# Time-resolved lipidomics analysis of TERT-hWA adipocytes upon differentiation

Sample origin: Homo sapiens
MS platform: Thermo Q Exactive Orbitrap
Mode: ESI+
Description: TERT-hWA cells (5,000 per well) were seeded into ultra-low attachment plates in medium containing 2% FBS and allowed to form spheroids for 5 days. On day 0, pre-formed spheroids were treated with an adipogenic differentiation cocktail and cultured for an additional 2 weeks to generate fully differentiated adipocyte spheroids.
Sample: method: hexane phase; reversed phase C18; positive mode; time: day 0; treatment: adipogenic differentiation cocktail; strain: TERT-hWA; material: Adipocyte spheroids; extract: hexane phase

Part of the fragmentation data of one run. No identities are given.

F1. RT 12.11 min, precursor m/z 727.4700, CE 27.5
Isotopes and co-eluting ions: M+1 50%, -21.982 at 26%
(727.471,100%), (97.007,1%), (712.446,1%), (90.977,1%), (158.965,1%), (226.952,1%)

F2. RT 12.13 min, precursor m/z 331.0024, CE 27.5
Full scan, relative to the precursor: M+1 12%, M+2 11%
(98.985,100%), (159.042,27%), (176.990,12%), (174.993,6%), (80.949,4%), (116.995,3%), (97.009,3%), (97.005,3%), (100.989,2%), (275.141,2%)

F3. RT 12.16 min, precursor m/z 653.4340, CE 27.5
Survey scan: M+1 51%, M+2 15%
(97.006,100%), (653.433,44%), (90.977,26%), (589.684,21%), (621.400,19%), (318.316,18%), (603.351,18%), (226.952,18%), (500.336,17%), (378.893,17%), (298.365,17%), (471.369,16%), (379.019,16%), (58.030,16%)

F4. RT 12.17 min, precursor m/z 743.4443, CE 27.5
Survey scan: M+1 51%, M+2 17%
(743.441,100%), (97.007,67%), (80.949,21%), (90.977,19%), (97.010,17%), (216.924,16%), (713.284,14%), (226.953,13%), (472.575,12%), (158.964,11%), (208.981,11%), (218.921,11%), (351.300,10%), (219.910,10%)

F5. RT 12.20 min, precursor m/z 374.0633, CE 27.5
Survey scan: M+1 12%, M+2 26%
(97.009,100%), (97.006,93%), (98.985,89%), (174.992,61%), (229.168,58%), (159.042,37%), (213.185,30%), (107.086,29%), (60.888,26%), (75.073,25%)

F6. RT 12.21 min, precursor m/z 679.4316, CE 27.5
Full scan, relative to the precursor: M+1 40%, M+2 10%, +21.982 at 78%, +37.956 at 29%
(511.244,100%), (455.182,24%), (66.013,8%), (399.119,5%), (57.071,3%), (97.008,3%), (567.308,2%)

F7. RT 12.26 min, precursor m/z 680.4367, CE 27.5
(512.248,100%), (495.267,67%), (551.330,57%), (511.244,38%), (607.392,23%), (456.185,22%), (65.936,15%), (455.181,12%), (439.204,8%), (555.325,7%), (611.386,6%), (97.007,5%), (57.071,5%), (56.916,4%)

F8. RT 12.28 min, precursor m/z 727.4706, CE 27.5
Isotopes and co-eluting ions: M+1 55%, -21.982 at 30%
(727.471,100%), (97.007,1%), (514.246,1%), (158.964,1%), (359.029,1%), (90.977,1%), (712.442,1%), (513.247,1%)

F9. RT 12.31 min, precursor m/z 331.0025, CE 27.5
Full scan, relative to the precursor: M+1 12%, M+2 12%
(98.985,100%), (159.042,25%), (176.990,15%), (174.993,8%), (97.009,7%), (80.949,5%), (215.084,4%), (116.995,3%), (228.982,2%), (237.047,2%)

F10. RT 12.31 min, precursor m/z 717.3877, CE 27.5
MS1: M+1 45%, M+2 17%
(97.007,100%), (475.339,49%), (659.404,45%), (90.977,41%), (133.087,39%), (226.953,38%), (138.091,37%), (702.214,37%), (537.833,33%), (149.086,32%), (497.815,32%), (539.060,32%), (169.840,31%)

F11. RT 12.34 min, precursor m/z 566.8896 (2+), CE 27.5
(226.952,100%), (158.964,24%), (511.244,17%), (90.977,10%), (455.181,9%), (362.927,3%), (399.119,3%), (97.009,3%)

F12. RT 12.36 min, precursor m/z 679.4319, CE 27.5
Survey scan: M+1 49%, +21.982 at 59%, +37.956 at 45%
(511.244,100%), (455.181,25%), (66.069,10%), (399.119,6%), (57.071,2%)
